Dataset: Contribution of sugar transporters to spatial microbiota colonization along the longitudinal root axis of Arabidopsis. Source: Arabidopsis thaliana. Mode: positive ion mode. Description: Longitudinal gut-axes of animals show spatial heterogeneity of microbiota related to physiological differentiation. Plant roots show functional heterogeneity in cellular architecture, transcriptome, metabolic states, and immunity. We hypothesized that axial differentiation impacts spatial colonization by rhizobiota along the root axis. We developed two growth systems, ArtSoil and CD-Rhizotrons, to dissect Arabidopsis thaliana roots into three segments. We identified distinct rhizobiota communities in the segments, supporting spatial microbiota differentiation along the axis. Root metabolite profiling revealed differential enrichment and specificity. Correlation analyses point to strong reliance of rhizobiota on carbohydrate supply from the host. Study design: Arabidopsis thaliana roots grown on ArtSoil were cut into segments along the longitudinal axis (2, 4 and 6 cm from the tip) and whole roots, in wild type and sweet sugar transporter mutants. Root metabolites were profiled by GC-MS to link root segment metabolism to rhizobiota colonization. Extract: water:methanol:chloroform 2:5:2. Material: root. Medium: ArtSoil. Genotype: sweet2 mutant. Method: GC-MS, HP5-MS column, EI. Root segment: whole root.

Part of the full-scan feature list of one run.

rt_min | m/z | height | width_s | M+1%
17.08 | 292.1 | 6.5e3 | 2 | -
17.08 | 200.1 | 3.2e3 | 3 | -
17.08 | 293.1 | 2.9e3 | 2 | -
17.08 | 303.1 | 2.6e3 | 2 | -
17.09 | 205.1 | 4.6e3 | 5 | -
17.09 | 191.1 | 2.5e4 | 2 | 21
17.09 | 217.1 | 1.8e4 | 5 | -
17.09 | 344.1 | 1.4e4 | 2 | -
17.09 | 318.1 | 1.3e4 | 2 | -
17.09 | 239.0 | 9.8e3 | 2 | -
17.09 | 181.0 | 7.6e3 | 2 | -
17.09 | 225.0 | 7.0e3 | 3 | -
17.09 | 245.1 | 6.2e3 | 3 | -
17.09 | 169.0 | 5.5e3 | 3 | -
17.09 | 306.1 | 4.8e3 | 2 | -
17.09 | 142.0 | 4.6e3 | 3 | -
17.09 | 272.1 | 4.2e3 | 2 | -
17.09 | 190.0 | 4.0e3 | 4 | -
17.09 | 331.1 | 3.8e3 | 4 | -
17.09 | 367.1 | 3.7e3 | 2 | 39
17.09 | 332.1 | 3.3e3 | 4 | -
17.09 | 280.0 | 2.9e3 | 2 | -
17.10 | 422.1 | 1.9e4 | 2 | 40
17.10 | 398.1 | 1.7e4 | 2 | 32
17.10 | 255.1 | 1.7e4 | 2 | 27
17.10 | 587.3 | 1.6e4 | 2 | 47
17.10 | 369.1 | 1.6e4 | 2 | -
17.10 | 270.1 | 1.2e4 | 2 | -
17.10 | 345.1 | 1.1e4 | 2 | -
17.10 | 230.1 | 1.1e4 | 3 | -
17.10 | 305.1 | 1.1e4 | 2 | -
17.10 | 407.1 | 8.9e3 | 2 | 31
17.10 | 370.1 | 8.5e3 | 2 | -
17.10 | 394.1 | 7.7e3 | 2 | 38
17.10 | 373.1 | 7.4e3 | 2 | 36
17.10 | 387.1 | 7.1e3 | 2 | 38
17.10 | 285.0 | 7.0e3 | 3 | 28
17.10 | 497.2 | 6.4e3 | 2 | 44
17.10 | 433.2 | 6.1e3 | 2 | 43
17.10 | 308.1 | 5.9e3 | 2 | -
